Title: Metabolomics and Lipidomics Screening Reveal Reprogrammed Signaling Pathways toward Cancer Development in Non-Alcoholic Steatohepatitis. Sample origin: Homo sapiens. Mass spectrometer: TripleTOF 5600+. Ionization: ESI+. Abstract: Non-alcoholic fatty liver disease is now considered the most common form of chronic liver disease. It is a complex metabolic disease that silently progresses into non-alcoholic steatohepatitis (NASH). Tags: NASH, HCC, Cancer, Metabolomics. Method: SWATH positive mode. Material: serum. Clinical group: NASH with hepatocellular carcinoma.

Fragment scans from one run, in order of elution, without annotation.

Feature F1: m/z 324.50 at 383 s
- '307.1127': 1000
- '321.0942': 728
- '305.1212': 556
- '303.1410': 449
- '87.0428': 287
- '217.1059': 281
- '265.0384': 274
- '319.1175': 261
- '261.1276': 240
- '279.1470': 232
- '175.0941': 230
- '249.0611': 211
- '133.0892': 211
- '263.1478': 209
- '301.1426': 202
- '309.1206': 192
- '317.0990': 190
- '173.0826': 176
- '89.0590': 164
- '305.0628': 152
- '313.1851': 149
- '321.1451': 147
- '119.0763': 143
- '209.0993': 136
- '281.0081': 133
- '247.1392': 132
- '270.0904': 130
- '322.0977': 129
- '131.0698': 125
- '306.1228': 122
- '130.0580': 119
- '197.9307': 118
- '165.0760': 114
- '283.1184': 112
- '235.1287': 110
- '207.1268': 107

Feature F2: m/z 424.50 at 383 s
- '205.0988': 1000
- '188.0721': 943
- '407.1884': 680
- '227.0792': 444
- '416.2152': 435
- '421.1668': 407
- '249.0617': 277
- '265.0374': 273
- '410.2310': 255
- '409.1739': 206
- '385.2073': 205
- '331.1671': 204
- '189.0760': 169
- '404.2163': 164
- '146.0598': 153
- '221.0837': 147
- '295.1063': 147
- '206.1022': 145
- '419.1615': 141
- '408.1978': 140
- '408.1505': 136
- '405.1417': 124
- '281.0102': 120
- '406.1801': 119
- '417.1040': 118
- '417.2227': 118
- '347.1594': 114
- '418.2283': 113
- '422.1701': 111
- '420.1966': 108
- '133.0863': 104
- '383.1950': 98
- '207.0321': 94
- '392.2227': 90
- '409.1196': 89
- '195.1193': 86

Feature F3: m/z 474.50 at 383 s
- '451.2069': 1000
- '467.1893': 930
- '445.1196': 852
- '465.1933': 762
- '341.0191': 746
- '453.1754': 623
- '265.0361': 493
- '429.0890': 465
- '249.0614': 385
- '446.1205': 315
- '221.0867': 274
- '443.2142': 265
- '147.0662': 245
- '469.1736': 241
- '342.0193': 228
- '430.0933': 225
- '447.1200': 223
- '431.0893': 215
- '466.2005': 213
- '468.2017': 194
- '462.1474': 183
- '455.1661': 177
- '452.2106': 172
- '295.1024': 172
- '281.0089': 166
- '459.1674': 154
- '207.0334': 151
- '463.1436': 137
- '343.0160': 136
- '188.0698': 136
- '281.0530': 134
- '369.1284': 132
- '464.1523': 130
- '460.2119': 130
- '371.1162': 122
- '450.2019': 118

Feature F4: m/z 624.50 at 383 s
- '610.1868': 1000
- '355.0707': 749
- '611.2950': 627
- '611.1964': 373
- '612.1870': 331
- '613.2044': 310
- '594.2704': 230
- '612.2933': 192
- '221.0845': 191
- '356.0713': 180
- '552.3145': 154
- '281.0065': 150
- '602.3193': 133
- '613.3032': 125
- '614.1773': 117
- '617.2599': 113
- '603.2839': 112
- '605.2734': 108
- '415.0342': 103
- '618.2458': 100
- '295.1019': 93
- '616.1942': 92
- '620.2462': 92
- '600.3859': 87
- '265.0338': 86
- '281.0598': 85
- '249.0601': 83
- '282.0527': 80
- '618.4318': 79
- '357.0848': 74
- '266.9975': 72
- '617.3983': 71
- '615.2615': 66
- '613.1300': 66
- '609.0366': 66
- '614.3573': 62

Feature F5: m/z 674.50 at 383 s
- '265.0356': 1000
- '659.2631': 803
- '658.4454': 784
- '657.2746': 628
- '281.0085': 618
- '429.0914': 603
- '670.3467': 574
- '341.0187': 566
- '495.1665': 542
- '430.0907': 430
- '653.3571': 411
- '649.2704': 409
- '633.2595': 404
- '243.0518': 393
- '655.3575': 391
- '669.3398': 375
- '659.4573': 354
- '660.2458': 333
- '671.2391': 316
- '656.3680': 312
- '249.0608': 302
- '475.1270': 299
- '355.0640': 289
- '669.1692': 275
- '659.2040': 273
- '221.0837': 273
- '672.3629': 237
- '343.0306': 213
- '667.4241': 196
- '661.3306': 196
- '654.3904': 195
- '634.2794': 193
- '295.1016': 184
- '657.3659': 177
- '356.0789': 173
- '472.8569': 165

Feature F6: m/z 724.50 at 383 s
- '281.0060': 1000
- '706.3873': 690
- '701.2104': 543
- '716.3231': 517
- '265.0335': 493
- '589.3087': 352
- '590.3179': 351
- '717.1638': 307
- '722.9690': 290
- '711.4338': 288
- '719.3000': 259
- '282.0165': 255
- '701.3047': 240
- '717.2753': 226
- '712.4700': 224
- '705.2604': 223
- '703.2383': 223
- '583.0331': 203
- '665.2244': 201
- '716.8262': 193
- '243.0480': 188
- '705.7073': 176
- '567.0209': 171
- '412.8977': 171
- '720.3399': 161
- '705.1234': 159
- '703.2886': 159
- '702.2125': 159
- '633.2350': 151
- '396.9213': 143
- '722.2477': 129
- '718.3438': 129
- '712.2853': 128
- '707.4616': 128
- '706.6859': 127
- '266.0328': 127

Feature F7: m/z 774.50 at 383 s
- '281.0078': 1000
- '759.2147': 503
- '265.0355': 483
- '758.2338': 327
- '750.4360': 281
- '282.0145': 271
- '767.4348': 268
- '766.4200': 238
- '758.8835': 237
- '753.1485': 236
- '249.0647': 222
- '243.0440': 219
- '741.2183': 204
- '633.2635': 189
- '112.8934': 183
- '761.2465': 179
- '283.0073': 163
- '701.2073': 157
- '581.0332': 155
- '760.2169': 148
- '760.8867': 148
- '751.3455': 147
- '267.0203': 140
- '751.4461': 133
- '756.9201': 133
- '565.0364': 127
- '609.0165': 120
- '753.4567': 117
- '355.0659': 111
- '634.2661': 108
- '341.0186': 99
- '507.0562': 96
- '763.2297': 89
- '754.8878': 88
- '755.1129': 88
- '266.0359': 88

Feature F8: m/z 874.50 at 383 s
- '281.0154': 1000
- '265.0368': 832
- '862.7517': 826
- '854.4601': 746
- '750.9236': 693
- '565.0269': 602
- '717.1797': 455
- '243.0536': 420
- '866.7884': 414
- '864.9433': 413
- '861.4911': 413
- '859.8588': 412
- '702.1976': 373
- '575.0336': 337
- '869.9095': 332
- '866.8882': 331
- '867.0545': 331
- '865.2341': 331
- '863.1915': 330
- '860.8257': 330
- '836.8165': 325
- '715.9083': 301
- '695.1946': 296
- '646.7324': 286
- '412.8983': 286
- '612.1688': 278
- '549.0478': 263
- '491.0990': 249
- '872.7985': 249
- '871.3865': 249
- '867.4828': 248
- '858.2321': 247
- '858.5547': 247
- '854.3474': 246
- '852.3567': 246
- '851.2214': 246

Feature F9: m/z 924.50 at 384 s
- '921.9904': 1000
- '281.0049': 919
- '908.2642': 567
- '907.0268': 563
- '909.2361': 513
- '912.7631': 509
- '901.4721': 506
- '265.0327': 430
- '909.0354': 427
- '921.1767': 398
- '906.2842': 395
- '921.5668': 341
- '904.8716': 338
- '549.0610': 332
- '907.2698': 312
- '911.0207': 282
- '906.4314': 282
- '865.0347': 275
- '583.0046': 271
- '533.0871': 259
- '910.4910': 256
- '717.1735': 227
- '916.3481': 227
- '913.6483': 226
- '911.8904': 226
- '912.1293': 226
- '908.0053': 226
- '902.7337': 225
- '900.5734': 225
- '873.0113': 221
- '550.0807': 219
- '772.8773': 208
- '711.1701': 200
- '282.0134': 189
- '605.5547': 184

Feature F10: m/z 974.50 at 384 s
- '281.0087': 1000
- '954.6774': 714
- '955.1268': 635
- '967.7952': 559
- '581.0041': 500
- '944.3508': 473
- '549.0941': 421
- '972.8895': 400
- '967.4526': 399
- '456.8812': 332
- '627.1939': 321
- '970.9937': 320
- '960.2883': 318
- '957.9266': 318
- '953.4996': 317
- '927.2905': 312
- '717.1785': 278
- '713.0846': 274
- '701.1950': 272
- '282.0115': 259
- '612.3155': 254
- '243.0461': 241
- '972.1163': 240
- '971.4407': 240
- '953.2775': 240
- '966.5698': 239
- '961.1945': 239
- '958.6479': 238
- '957.2380': 238
- '951.6994': 238
- '917.8408': 233
- '908.2819': 232
- '754.8568': 212
- '670.7154': 199
- '633.2528': 194
- '112.8946': 192

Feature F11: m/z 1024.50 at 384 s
- '1006.4896': 1000
- '281.0097': 831
- '1019.0527': 760
- '1003.2277': 754
- '1011.7830': 568
- '1022.4097': 479
- '265.0338': 389
- '1014.6015': 379
- '1012.6296': 379
- '1011.2844': 379
- '1006.6729': 378
- '972.6692': 372
- '959.5532': 369
- '581.0366': 287
- '1018.5684': 285
- '1016.8809': 285
- '1014.9119': 285
- '1008.9998': 284
- '1006.5967': 283
- '1004.4741': 283
- '1004.9510': 283
- '1003.1049': 283
- '1001.2808': 283
- '243.0468': 282
- '889.8030': 266
- '817.0272': 255
- '717.1747': 239
- '649.2738': 229
- '549.1040': 209
- '283.0117': 200
- '1021.0353': 190
- '1021.5137': 190
- '1020.2142': 190

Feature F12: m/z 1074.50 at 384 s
- '1068.0801': 1000
- '1068.2659': 545
- '1067.8883': 429
- '1009.6876': 417
- '1009.8568': 414
- '281.0146': 342
- '1072.6718': 332
- '1062.7847': 330
- '1068.4767': 286
- '952.2484': 268
- '1009.4708': 230
- '243.0509': 205
- '1063.9683': 189
- '1063.4800': 189
- '1050.8160': 188
- '1014.0887': 184
- '282.9961': 184
- '1010.7545': 184
- '1068.6890': 166
- '1062.4164': 141
- '1019.8579': 139
- '1017.1447': 138
- '566.0338': 138
- '552.0765': 136
- '966.8596': 135
- '909.0737': 131
- '565.0565': 103
- '265.0377': 95
- '1072.4703': 95
- '1069.0876': 95
- '1064.6870': 94
- '1062.2921': 94
- '1056.0690': 94
- '1054.7292': 94

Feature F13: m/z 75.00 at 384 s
- '59.0506': 1000
- '69.0451': 286
- '60.0525': 171
- '53.0042': 147
- '61.0311': 92
- '60.0812': 87
- '70.0658': 79
- '53.0400': 77
- '67.0561': 73
- '55.0542': 70
- '58.0274': 59
- '56.0505': 53
- '57.0319': 49
- '72.0823': 45

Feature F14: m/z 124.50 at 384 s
- '118.0871': 1000
- '73.0661': 563
- '59.0499': 473
- '65.0396': 350
- '58.0652': 312
- '121.0281': 292
- '91.0548': 236
- '117.0646': 229
- '108.0830': 191
- '109.0737': 183
- '93.0688': 177
- '119.0882': 171
- '72.0836': 170
- '122.0946': 170
- '111.0857': 167
- '77.0404': 165
- '81.0699': 154
- '70.0666': 143
- '67.0546': 140
- '55.0541': 138
- '115.0537': 135
- '109.1013': 132
- '69.0708': 129
- '51.0240': 128
- '97.0645': 120
- '79.0544': 116
- '114.0944': 113
- '121.0986': 107
- '57.0355': 101
- '107.0801': 97
- '115.0805': 96
- '89.0595': 96
- '103.0547': 95
- '105.0727': 88
- '113.0632': 86
- '95.0897': 84

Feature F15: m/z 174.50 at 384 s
- '124.0506': 1000
- '118.0645': 956
- '146.0607': 858
- '143.0732': 497
- '144.0797': 351
- '115.0534': 307
- '117.0581': 218
- '142.0653': 203
- '91.0535': 198
- '170.0611': 155
- '119.0687': 120
- '116.0586': 106
- '147.0636': 104
- '125.0526': 101
- '149.0239': 100
- '162.1125': 89
- '130.0676': 84
- '159.0930': 76
- '96.0539': 71
- '69.0440': 71
- '157.0886': 65
- '135.0443': 59
- '120.0804': 56
- '132.0813': 56
- '163.0409': 54
- '135.1036': 53
- '144.0482': 52
- '145.0865': 51
- '70.0634': 48
- '77.0383': 47
- '81.0682': 47
- '165.0722': 46
- '107.0484': 45
- '73.0629': 45
- '93.0684': 45
- '127.0508': 43

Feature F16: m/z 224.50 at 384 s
- '146.0610': 1000
- '188.0711': 677
- '118.0655': 646
- '144.0811': 323
- '143.0736': 275
- '189.0745': 265
- '147.0638': 210
- '115.0547': 203
- '117.0595': 199
- '132.0813': 198
- '159.0921': 195
- '130.0658': 135
- '142.0662': 133
- '170.0620': 129
- '119.0685': 96
- '91.0539': 80
- '205.0982': 67
- '116.0566': 67
- '149.0247': 67
- '145.0853': 63
- '205.1600': 63
- '160.0836': 61
- '133.0858': 49

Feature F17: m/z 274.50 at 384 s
- '149.0233': 1000
- '239.1464': 160
- '261.1296': 145
- '207.1208': 125
- '253.1271': 115
- '133.0847': 113
- '150.0268': 106
- '205.0870': 84
- '265.0334': 78
- '163.0961': 76
- '89.0592': 72
- '221.1014': 55
- '103.0378': 53
- '151.0962': 52
- '195.1211': 48
- '131.0681': 46
- '121.0301': 46
- '87.0426': 44
- '258.1106': 42

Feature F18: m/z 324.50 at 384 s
- '307.1136': 1000
- '321.0928': 937
- '305.1202': 582
- '265.0352': 314
- '319.1284': 248
- '263.1493': 193
- '217.1053': 193
- '309.1254': 185
- '305.0616': 185
- '303.1448': 169
- '87.0434': 165
- '163.0956': 162
- '322.1002': 154
- '317.1134': 149
- '281.0046': 147
- '209.0923': 146
- '103.0372': 140
- '249.0623': 139
- '175.0949': 135
- '315.1507': 131
- '301.1378': 129
- '173.0835': 126
- '199.1682': 119
- '205.0950': 117
- '165.0743': 110
- '133.0880': 106
- '304.1623': 105
- '176.0473': 103
- '302.1159': 102
- '89.0587': 94
- '177.0644': 94
- '308.1141': 92
- '318.1604': 90
- '270.0886': 90
- '313.1884': 89
- '231.0872': 89

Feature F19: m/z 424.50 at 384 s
- '188.0704': 1000
- '205.0971': 883
- '407.1826': 688
- '416.2147': 563
- '421.1665': 491
- '227.0806': 479
- '249.0616': 354
- '265.0336': 320
- '410.2300': 290
- '385.2058': 204
- '404.2117': 199
- '420.1875': 172
- '331.1625': 169
- '422.1765': 159
- '146.0594': 152
- '281.0060': 151
- '413.1610': 137
- '133.0841': 135
- '405.1483': 131
- '411.1492': 130
- '189.0742': 129
- '406.1748': 129
- '402.2170': 129
- '418.2275': 124
- '417.2196': 120
- '409.2014': 119
- '243.0531': 117
- '408.1807': 114
- '206.1039': 109
- '295.1014': 108
- '399.1908': 104
- '419.1452': 102
- '411.2353': 99
- '195.1211': 99
- '221.0877': 97
- '386.2067': 96

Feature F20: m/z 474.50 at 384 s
- '467.1840': 1000
- '451.2047': 985
- '465.1988': 770
- '453.1613': 625
- '341.0213': 513
- '445.1236': 493
- '429.0934': 378
- '249.0618': 345
- '265.0365': 310
- '443.2152': 301
- '446.1235': 272
- '468.1931': 228
- '221.0862': 214
- '452.2120': 210
- '459.1730': 208
- '469.1949': 208
- '466.1974': 199
- '462.1510': 174
- '147.0661': 174
- '464.2137': 164
- '430.0903': 160
- '431.0893': 160
- '342.0211': 158
- '295.1025': 153
- '454.1836': 147
- '447.1226': 143
- '455.1902': 142
- '343.0163': 138
- '463.1549': 120
- '207.0302': 119
- '450.1991': 110
- '324.9848': 101
- '281.0118': 100
- '188.0711': 98
- '460.2482': 97
- '205.0988': 91

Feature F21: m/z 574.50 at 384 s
- '572.2856': 1000
- '571.2856': 684
- '433.2099': 489
- '561.2687': 420
- '336.1549': 401
- '442.2380': 374
- '559.2543': 368
- '281.0088': 362
- '557.2483': 315
- '265.0352': 290
- '434.2142': 264
- '425.2160': 222
- '569.2670': 180
- '541.2629': 176
- '558.2730': 172
- '237.1359': 171
- '221.0847': 170
- '569.2085': 167
- '559.2982': 165
- '556.3121': 148
- '555.2173': 141
- '562.2631': 135
- '553.2200': 133
- '563.1688': 128
- '205.0994': 122
- '337.1539': 116
- '112.0872': 114
- '571.1755': 114
- '443.2455': 113
- '254.1590': 106
- '555.2629': 104
- '383.1372': 98
- '249.0628': 95
- '570.2309': 90
- '567.2319': 90
- '554.2538': 89

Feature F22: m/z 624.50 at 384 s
- '610.1794': 1000
- '355.0690': 857
- '611.2871': 787
- '611.1865': 646
- '221.0822': 361
- '281.0116': 280
- '612.1838': 270
- '613.1913': 258
- '356.0717': 247
- '612.2898': 245
- '265.0327': 239
- '613.2581': 237
- '617.4005': 205
- '266.9976': 177
- '594.2552': 149
- '602.3014': 146
- '609.2088': 143
- '357.0660': 143
- '621.2156': 143
- '601.2286': 137
- '281.0491': 137
- '400.9834': 132
- '614.2526': 130
- '600.3779': 125
- '603.2845': 125
- '282.0543': 125
- '614.3425': 123
- '617.2352': 119
- '249.0601': 109
- '613.3295': 98
- '609.3060': 97
- '595.2705': 96
- '579.1323': 87
- '447.1777': 83

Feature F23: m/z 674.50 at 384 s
- '658.4227': 1000
- '656.3297': 967
- '281.0050': 908
- '430.0746': 764
- '265.0321': 731
- '660.3214': 704
- '659.4144': 703
- '654.3309': 676
- '475.1426': 676
- '664.3107': 623
- '429.0932': 618
- '655.3522': 587
- '672.3572': 534
- '671.2365': 532
- '669.2476': 531
- '657.2838': 527
- '431.0906': 525
- '653.2349': 525
- '653.3798': 500
- '659.2368': 473
- '671.3191': 473
- '654.3658': 469
- '655.2542': 468
- '221.0860': 446
- '670.3380': 445
- '341.0222': 445
- '661.2621': 414
- '658.3588': 410
- '669.3474': 357
- '672.1426': 355
- '657.3707': 351
- '653.0292': 350
- '355.0655': 325
- '665.2333': 324
- '249.0584': 309
- '282.0118': 307

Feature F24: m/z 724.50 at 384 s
- '716.3252': 1000
- '265.0361': 857
- '281.0063': 749
- '701.2405': 731
- '706.3887': 662
- '716.8246': 571
- '712.2764': 549
- '549.0863': 521
- '711.3660': 472
- '589.3137': 454
- '633.2730': 381
- '722.4071': 380
- '714.3545': 378
- '701.1826': 375
- '707.3781': 354
- '703.3177': 354
- '718.3112': 309
- '717.9232': 287
- '713.3799': 286
- '720.0746': 285
- '708.9526': 283
- '711.2215': 283
- '704.2649': 282
- '702.2238': 281
- '702.3062': 281
- '249.0625': 281
- '607.0393': 264
- '719.0328': 237
- '719.2904': 237
- '717.3373': 237
- '713.2543': 236
- '706.7256': 235
- '685.2734': 232
- '492.1168': 216
- '709.8049': 214
- '705.0697': 213

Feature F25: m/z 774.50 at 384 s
- '281.0108': 1000
- '750.4568': 869
- '759.2219': 858
- '758.2221': 821
- '766.4289': 736
- '760.2146': 682
- '762.1991': 540
- '243.0535': 525
- '753.3278': 487
- '265.0367': 466
- '507.1136': 425
- '567.0333': 377
- '751.4650': 365
- '768.3571': 349
- '634.2804': 317
- '750.6628': 313
- '760.3765': 312
- '761.2282': 279
- '765.3146': 279
- '767.4355': 264
- '504.1258': 257
- '249.0575': 250
- '772.4280': 245
- '649.2389': 242
- '549.0545': 224
- '551.0684': 223
- '772.5275': 212
- '759.1690': 210
- '772.0987': 210
- '396.9308': 203
- '701.1964': 202
- '696.1743': 199
- '693.0924': 199
- '633.2778': 192
- '341.0117': 175
- '762.3755': 174

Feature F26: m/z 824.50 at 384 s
- '281.0078': 1000
- '265.0359': 537
- '565.0190': 507
- '805.3907': 379
- '549.0677': 313
- '816.2482': 202
- '810.3199': 201
- '808.3834': 201
- '807.4360': 201
- '754.8917': 194
- '726.0861': 191
- '611.2537': 175
- '243.0481': 153
- '807.1514': 152
- '810.4284': 151
- '756.8682': 147
- '717.1671': 142
- '651.2188': 135
- '282.0106': 135
- '599.0701': 130
- '283.0168': 119
- '432.2110': 110
- '415.0450': 108
- '112.8948': 104
- '802.4116': 100
- '801.3159': 100
- '507.0818': 80
- '249.0600': 70
- '814.3248': 50
- '191.0024': 49
- '649.2598': 45
- '573.9675': 42
- '529.0250': 41

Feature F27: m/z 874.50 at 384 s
- '281.0093': 1000
- '265.0375': 544
- '583.0310': 461
- '860.9150': 417
- '551.0485': 389
- '859.0969': 347
- '852.9457': 314
- '456.8754': 306
- '861.5384': 278
- '853.3693': 277
- '832.3367': 273
- '283.0132': 260
- '243.0532': 259
- '733.1202': 257
- '717.1763': 254
- '549.0568': 252
- '643.1675': 240
- '622.9781': 237
- '567.0289': 226
- '566.0474': 226
- '867.8987': 209
- '862.9134': 209
- '858.8112': 208
- '857.4708': 208
- '857.0881': 208
- '854.8345': 208
- '851.2543': 207
- '735.1594': 194
- '718.1962': 191
- '680.9585': 186
- '654.9361': 182
- '642.6841': 180
- '114.8897': 154
- '870.3677': 140

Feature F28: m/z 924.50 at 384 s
- '281.0089': 1000
- '917.2695': 896
- '908.2764': 649
- '907.5116': 613
- '902.7275': 566
- '876.8710': 558
- '555.1902': 507
- '906.2186': 488
- '910.0447': 487
- '922.0340': 408
- '911.0291': 406
- '900.9632': 404
- '565.0589': 387
- '919.3968': 326
- '917.7483': 326
- '907.2563': 324
- '900.5224': 323
- '665.2125': 315
- '847.0279': 313
- '611.3002': 302
- '709.1605': 287
- '283.0142': 271
- '614.9393': 267
- '265.0421': 264
- '282.0107': 250
- '920.0671': 247
- '921.9464': 245
- '916.8140': 244
- '914.3698': 244
- '911.2806': 244
- '908.8692': 243
- '909.3632': 243
- '905.6108': 243
- '905.9594': 243
- '902.4517': 242
- '900.7979': 242

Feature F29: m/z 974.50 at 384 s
- '281.0090': 1000
- '959.3708': 504
- '265.0356': 483
- '962.0220': 417
- '953.0372': 415
- '953.0808': 415
- '951.0096': 376
- '974.4933': 336
- '959.8331': 333
- '959.2906': 333
- '951.8691': 332
- '565.0197': 320
- '775.1797': 300
- '769.6534': 299
- '283.0102': 296
- '243.0516': 274
- '627.1091': 270
- '567.0155': 256
- '960.6339': 250
- '507.0691': 242
- '882.2782': 240
- '760.8984': 223
- '710.8275': 215
- '970.1601': 168
- '967.9444': 167
- '966.9604': 167
- '964.2396': 167
- '962.6879': 167
- '961.3913': 167
- '959.4183': 167

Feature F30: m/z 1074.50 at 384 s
- '1068.4822': 1000
- '281.0072': 870
- '1067.8850': 848
- '1068.0740': 724
- '1067.6927': 637
- '1061.1440': 539
- '1059.5135': 538
- '1054.7592': 537
- '1068.2799': 454
- '717.2035': 446
- '1072.1187': 421
- '1068.5481': 420
- '1058.9619': 418
- '1072.8706': 392
- '1072.6749': 361
- '1018.0845': 354
- '959.6712': 341
- '1009.8640': 323
- '567.0693': 306
- '265.0404': 301
- '1058.8976': 299
- '1068.8921': 272
- '1066.5031': 240
- '1061.8500': 239
- '1059.1366': 239
- '1057.2715': 239
- '1055.0134': 239
- '1053.8669': 239

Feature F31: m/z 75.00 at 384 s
- '59.0505': 1000
- '61.0330': 201
- '53.0037': 141
- '69.0454': 91
- '53.0400': 68
- '70.0632': 51
- '60.0585': 49
- '58.8736': 44

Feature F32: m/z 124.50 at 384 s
- '118.0844': 1000
- '59.0478': 570
- '73.0637': 521
- '58.0645': 325
- '117.0580': 304
- '121.0274': 227
- '91.0542': 198
- '122.0956': 181
- '70.0639': 174
- '119.0869': 172
- '107.0717': 161
- '108.0817': 159
- '65.0380': 153
- '55.0535': 152
- '111.0797': 150
- '116.0690': 145
- '114.0897': 144
- '118.0616': 137
- '77.0369': 137
- '67.0537': 132
- '81.0687': 131
- '69.0694': 121
- '72.0802': 121
- '100.0753': 121
- '59.0706': 108
- '110.0609': 108
- '109.0094': 107
- '115.0560': 98
- '61.0321': 91
- '114.0635': 91
- '89.0594': 90
- '120.0840': 89
- '109.0669': 89
- '121.0875': 85
- '98.0601': 84
- '79.0547': 79

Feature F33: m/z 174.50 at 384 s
- '146.0582': 1000
- '124.0487': 962
- '118.0634': 904
- '143.0722': 389
- '115.0530': 356
- '144.0792': 318
- '170.0587': 202
- '91.0533': 202
- '142.0642': 177
- '147.0608': 168
- '117.0583': 164
- '162.1114': 164
- '149.0223': 163
- '163.0384': 113
- '145.0810': 107
- '119.0681': 95
- '157.0946': 95
- '125.0519': 92
- '69.0431': 90
- '116.0571': 81
- '135.0434': 80
- '96.0536': 79
- '128.0531': 73
- '130.0639': 69
- '120.0804': 66
- '70.0642': 66
- '55.0280': 66
- '135.1022': 60
- '155.1038': 57
- '73.0634': 55
- '105.0699': 53
- '133.0941': 51
- '103.0534': 49
- '156.0739': 49
- '159.0934': 48
- '77.0378': 48

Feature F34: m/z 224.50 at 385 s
- '146.0585': 1000
- '188.0691': 676
- '118.0635': 644
- '144.0788': 345
- '143.0715': 247
- '189.0719': 226
- '117.0580': 182
- '132.0793': 180
- '159.0904': 178
- '115.0529': 177
- '147.0618': 164
- '130.0635': 148
- '170.0590': 131
- '142.0640': 131
- '205.1573': 107
- '119.0670': 100
- '149.0220': 73
- '91.0525': 71
- '205.0951': 71
- '133.0824': 69
- '145.0809': 64
- '116.0558': 60
- '160.0800': 51
- '131.0678': 46
- '136.0722': 40

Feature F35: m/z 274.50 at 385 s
- '149.0244': 1000
- '261.1307': 175
- '239.1500': 136
- '207.1254': 107
- '205.0891': 98
- '253.1305': 97
- '265.0363': 93
- '133.0885': 83
- '163.0972': 80
- '151.0963': 74
- '150.0266': 67
- '89.0602': 63
- '87.0448': 57
- '147.0664': 53
- '121.0298': 49
- '103.0386': 45
- '131.0743': 43

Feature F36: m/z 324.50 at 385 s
- '305.1201': 1000
- '321.0980': 988
- '307.1183': 808
- '319.1036': 406
- '87.0449': 353
- '249.0612': 341
- '265.0353': 329
- '303.1419': 297
- '217.1039': 273
- '173.0832': 271
- '133.0894': 264
- '89.0600': 263
- '163.0983': 258
- '221.1072': 244
- '131.0725': 238
- '263.1528': 225
- '313.1822': 221
- '306.1256': 205
- '317.1241': 172
- '176.0536': 169
- '321.1496': 168
- '175.0986': 162
- '243.0490': 159
- '313.0723': 155
- '305.0663': 149
- '281.0096': 147
- '301.1437': 143
- '103.0399': 142
- '227.0858': 141
- '275.2014': 140
- '209.1063': 139
- '270.0919': 135
- '300.1663': 133
- '165.0764': 131
- '121.0831': 131
- '164.1058': 130

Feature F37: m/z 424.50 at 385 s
- '205.0966': 1000
- '188.0704': 987
- '416.2131': 774
- '421.1616': 748
- '407.1871': 678
- '410.2291': 425
- '420.1974': 376
- '227.0776': 342
- '249.0627': 342
- '265.0343': 298
- '409.1830': 291
- '407.1258': 261
- '281.0095': 260
- '417.2195': 231
- '279.1372': 192
- '385.2004': 183
- '411.1646': 183
- '146.0594': 178
- '383.1926': 177
- '331.1621': 176
- '189.0723': 176
- '206.0984': 171
- '404.2114': 165
- '404.1647': 152
- '221.0820': 151
- '195.1198': 145
- '399.1857': 141
- '422.1768': 114
- '392.2158': 114
- '419.1507': 113
- '185.1152': 110
- '408.1908': 110
- '341.0191': 109
- '353.1845': 108
- '133.0845': 104
- '405.1792': 102

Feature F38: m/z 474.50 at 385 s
- '467.1913': 1000
- '451.2132': 1000
- '341.0204': 886
- '465.1953': 716
- '445.1220': 696
- '453.1673': 551
- '429.0879': 472
- '342.0226': 396
- '446.1265': 358
- '249.0642': 357
- '265.0358': 290
- '447.1175': 286
- '343.0193': 251
- '221.0861': 250
- '443.2106': 247
- '147.0670': 246
- '452.2112': 245
- '207.0352': 244
- '295.0996': 234
- '281.0138': 233
- '369.1213': 227
- '464.2190': 223
- '430.0922': 194
- '281.0495': 187
- '468.1831': 172
- '466.1986': 170
- '462.1512': 162
- '444.2168': 152
- '469.1657': 151
- '454.1870': 142
- '450.2052': 139
- '431.0847': 130
- '407.1991': 129
- '324.9827': 121
- '460.2339': 114
- '73.0458': 108

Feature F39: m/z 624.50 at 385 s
- '610.1788': 1000
- '611.2863': 901
- '611.1910': 643
- '355.0707': 526
- '612.1848': 398
- '613.1949': 289
- '594.2577': 186
- '356.0690': 185
- '617.4089': 182
- '221.0849': 176
- '265.0316': 175
- '604.2805': 162
- '601.3948': 157
- '618.4120': 151
- '281.0467': 131
- '616.3494': 129
- '612.3058': 129
- '615.2268': 125
- '603.2765': 124
- '281.0055': 119
- '605.1932': 119
- '607.2520': 103
- '266.9974': 99
- '614.3452': 95
- '614.2696': 95
- '617.2472': 95
- '400.9887': 94
- '601.1919': 90
- '601.2839': 89
- '549.0602': 89
- '610.2921': 81
- '543.2637': 81
- '295.1027': 80
- '622.2875': 78
- '616.1957': 77

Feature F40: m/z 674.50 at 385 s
- '655.3546': 1000
- '281.0092': 931
- '670.3260': 882
- '656.3544': 838
- '658.4377': 788
- '657.2705': 668
- '665.1990': 637
- '654.3543': 582
- '429.0832': 513
- '659.3098': 481
- '653.3577': 477
- '671.3279': 468
- '655.2283': 461
- '662.2625': 412
- '659.2094': 410
- '633.2792': 402
- '669.3489': 398
- '265.0310': 381
- '671.2349': 381
- '475.1355': 380
- '658.3203': 375
- '672.3448': 346
- '668.3063': 311
- '672.2461': 311
- '661.2499': 309
- '651.3593': 307
- '355.0789': 302
- '659.4520': 292
- '666.2198': 274
- '652.2780': 271
- '221.0913': 268
- '341.0146': 259
- '655.2761': 257
- '639.0981': 254
